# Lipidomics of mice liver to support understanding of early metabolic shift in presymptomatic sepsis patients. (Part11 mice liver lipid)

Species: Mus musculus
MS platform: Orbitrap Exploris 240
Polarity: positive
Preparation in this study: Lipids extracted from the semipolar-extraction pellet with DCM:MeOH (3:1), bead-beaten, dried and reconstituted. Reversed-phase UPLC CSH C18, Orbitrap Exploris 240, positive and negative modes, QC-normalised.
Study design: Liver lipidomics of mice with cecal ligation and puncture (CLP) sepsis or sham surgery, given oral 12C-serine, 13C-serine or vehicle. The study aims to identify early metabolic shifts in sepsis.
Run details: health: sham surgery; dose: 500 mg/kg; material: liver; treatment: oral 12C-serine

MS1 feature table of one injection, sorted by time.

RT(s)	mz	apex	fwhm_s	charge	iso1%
791	746.570	3.2e6	7	1	37
791	285.010	3.2e6	5	-	-
791	803.590	2.4e6	8	-	-
791	1086.321	2.1e6	4	-	-
791	268.073	1.9e6	5	-	-
791	765.063	1.8e6	6	-	-
791	1057.284	1.7e6	5	-	-
791	227.452	1.4e6	4	-	-
791	283.031	1.2e6	4	-	-
791	344.976	1.1e6	3	-	-
792	1137.253	3.7e6	9	-	-
792	1106.334	3.1e6	5	-	-
792	371.101	2.3e6	5	-	-
792	601.518	2.2e6	4	-	-
792	836.614	1.6e6	7	-	-
792	846.630	1.4e6	7	-	-
792	716.526	1.0e6	7	-	-
793	1027.283	3.3e6	5	1	80
793	1026.283	2.6e6	7	-	-
793	748.549	2.5e6	2	-	-
793	778.577	1.0e6	6	-	-
793	753.555	9.6e5	12	-	-
793	876.303	3.0e6	3	-	-
793	1260.032	2.5e6	3	1	79
793	878.305	1.6e6	3	-	-
793	360.362	1.3e6	33	-	-
793	755.000	1.1e6	6	-	-
794	678.604	2.8e6	4	1	46
794	624.236	2.8e6	5	1	49
794	776.575	1.7e6	3	-	-
794	832.611	1.4e6	6	-	-
794	786.953	1.2e6	4	-	-
794	792.583	1.1e6	6	-	-
794	1063.253	1.0e6	3	-	-
794	618.582	9.6e5	3	-	-
794	812.470	6.5e5	6	-	-
794	526.432	5.0e5	4	-	-
795	834.256	2.0e6	5	1	63
795	810.598	1.1e6	8	-	-
795	801.590	1.1e6	7	-	-
795	843.618	9.6e5	5	-	-
795	794.334	7.6e5	6	-	-
795	768.564	1.0e6	3	1	66
795	801.719	7.4e5	4	-	-
795	767.898	5.5e5	7	-	-
795	919.672	5.3e5	5	-	-
795	779.824	4.7e5	4	-	-
796	799.668	3.0e6	5	1	52
796	803.092	1.1e6	5	-	-
796	751.555	1.0e6	9	-	-
796	788.956	8.0e5	6	-	-
796	732.543	7.7e5	7	-	-
796	823.356	7.3e5	5	-	-
796	776.078	7.1e5	8	-	-
796	759.893	6.7e5	6	-	-
796	784.132	6.0e5	7	-	-
796	801.341	5.9e5	8	-	-
796	809.595	4.9e5	9	-	-
796	1236.262	4.9e5	18	-	-
796	828.858	4.3e5	6	-	-
797	779.242	1.1e6	5	-	-
797	834.613	9.5e5	5	-	-
797	823.604	8.8e5	7	-	-
797	764.569	8.6e5	12	1	54
797	798.088	8.6e5	4	-	-
797	821.606	8.5e5	8	-	-
797	784.578	7.9e5	9	-	-
797	839.991	7.3e5	5	-	-
797	763.006	7.2e5	7	-	-
797	797.713	7.1e5	6	-	-
797	757.893	7.0e5	8	-	-
797	803.338	6.9e5	3	-	-
797	780.908	6.3e5	5	-	-
797	795.962	5.0e5	5	-	-
797	915.678	5.0e5	7	-	-
797	828.984	4.7e5	5	-	-
797	856.128	4.6e5	5	-	-
797	817.852	4.5e5	4	-	-
797	1140.845	4.0e5	5	-	-
797	536.613	2.8e6	4	1	38
797	1297.343	2.1e6	4	1	107
797	773.653	2.0e6	5	1	48
797	1296.343	1.5e6	4	-	-
797	761.445	9.3e5	7	-	-
797	764.673	9.2e5	5	-	-
797	783.077	8.5e5	8	-	-
797	822.602	8.5e5	9	-	-
797	785.689	8.4e5	6	-	-
797	815.976	7.1e5	6	-	-
797	890.654	6.9e5	10	-	-
797	818.563	6.9e5	3	-	-
797	740.215	6.5e5	8	-	-
797	766.236	6.2e5	9	-	-
797	787.134	6.1e5	8	-	-
797	852.628	6.0e5	7	-	-
797	741.547	5.8e5	6	-	-
797	769.345	5.7e5	5	3	112
797	753.222	5.0e5	7	-	-
797	847.122	4.8e5	7	-	-
797	812.100	4.3e5	6	-	-
